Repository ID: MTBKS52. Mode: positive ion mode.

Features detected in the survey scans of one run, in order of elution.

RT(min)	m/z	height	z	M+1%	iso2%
7.46	109.023	5.1e0	-	-	-
7.46	119.047	4.1e0	-	-	-
7.47	143.956	1.3e1	-	-	-
7.48	102.027	1.4e1	-	-	-
7.48	822.231	3.0e0	-	-	-
7.49	100.519	1.1e1	-	-	-
7.50	165.986	9.1e0	-	-	-
7.52	110.020	5.7e1	-	-	-
7.52	128.958	3.9e1	-	-	-
7.53	102.016	1.1e1	-	-	-
7.53	139.996	1.1e1	-	-	-
7.53	130.023	9.5e0	-	-	-
7.53	112.963	8.2e0	-	-	-
7.54	323.075	4.4e1	-	-	-
7.54	126.959	8.1e0	-	-	-
7.54	253.902	6.1e0	-	-	-
7.55	111.518	2.3e1	-	-	-
7.56	165.125	1.5e1	-	-	-
7.58	113.970	3.3e1	-	-	-
7.59	307.070	9.1e0	-	-	-
7.59	146.978	8.7e0	-	-	-
7.62	102.037	1.0e1	-	-	-
7.63	156.966	2.8e1	-	-	-
7.63	149.966	1.2e1	-	-	-
7.63	187.952	1.1e1	-	-	-
7.63	117.938	7.1e0	-	-	-
7.63	102.094	7.1e0	-	-	-
7.64	111.521	2.3e1	-	-	-
7.64	143.057	6.0e0	-	-	-
7.67	143.978	1.2e1	-	-	-
7.68	139.983	1.1e1	-	-	-
7.69	309.097	7.3e1	-	-	-
7.69	238.066	7.1e1	-	-	-
7.69	268.073	3.0e1	-	-	-
7.70	271.090	7.9e1	-	-	-
7.71	258.888	1.3e1	-	-	-
7.72	223.987	9.1e0	-	-	-
7.73	113.968	3.5e1	-	-	-
7.74	141.956	4.7e1	-	-	-
7.74	100.010	7.9e0	-	-	-
7.77	113.021	1.9e1	-	-	-
7.77	114.973	1.1e1	-	-	-
7.79	111.980	1.5e1	-	-	-
7.81	113.969	4.0e1	-	-	-
7.82	304.900	8.1e0	-	-	-
7.85	256.901	4.1e0	-	-	-
7.86	131.964	7.1e0	-	-	-
7.87	139.987	1.2e1	-	-	-
7.88	114.973	9.5e0	-	-	-
7.89	171.990	2.9e1	-	-	-
7.93	111.524	2.8e1	-	-	-
7.93	234.952	1.0e1	-	-	-
7.94	159.968	2.8e1	-	-	-
7.94	129.041	8.0e0	-	-	-
7.96	112.518	1.5e1	-	-	-
7.96	115.961	8.7e0	-	-	-
7.97	184.987	5.7e1	-	-	-
7.97	130.017	1.3e1	-	-	-
7.97	617.241	1.1e1	-	-	-
7.98	171.997	3.4e1	-	-	-
7.98	680.265	1.9e1	-	-	-
7.99	102.032	9.4e0	-	-	-
8.00	141.963	8.0e1	-	-	-
8.00	110.515	4.1e0	-	-	-
8.01	129.044	8.4e0	-	-	-
8.02	100.003	7.1e0	-	-	-
8.03	100.512	2.1e1	-	-	-
8.03	257.218	5.1e0	-	-	-
8.04	152.995	8.1e0	-	-	-
8.05	243.888	8.1e0	-	-	-
8.06	112.519	2.3e1	-	-	-
8.08	145.926	1.2e1	-	-	-
8.09	113.010	1.8e1	-	-	-
8.09	102.023	1.7e1	-	-	-
8.12	576.139	7.1e0	-	-	-
8.13	110.020	6.2e1	-	-	-
8.15	113.965	3.5e1	-	-	-
8.15	111.521	2.6e1	-	-	-
8.16	172.981	2.9e1	-	-	-
8.19	270.877	5.1e0	-	-	-
8.20	110.518	1.3e1	-	-	-
8.21	141.961	6.0e1	-	-	-
8.21	101.038	1.1e1	-	-	-
8.21	114.972	1.0e1	-	-	-
8.22	128.953	3.1e1	-	-	-
8.22	114.992	4.4e0	-	-	-
8.23	155.008	1.8e1	-	-	-
8.24	139.987	1.2e1	-	-	-
8.24	102.092	9.1e0	-	-	-
8.24	111.524	2.8e1	-	-	-
8.24	154.983	2.7e1	-	-	-
8.24	115.963	8.1e0	-	-	-
8.25	110.022	5.8e1	-	-	-
8.25	125.970	6.1e0	-	-	-
8.25	100.021	6.1e0	-	-	-
8.26	303.881	2.3e1	-	-	-
8.27	156.966	3.6e1	-	-	-
8.27	112.963	1.6e1	-	-	-
8.27	165.990	6.1e0	-	-	-
8.29	112.020	8.9e1	-	-	-
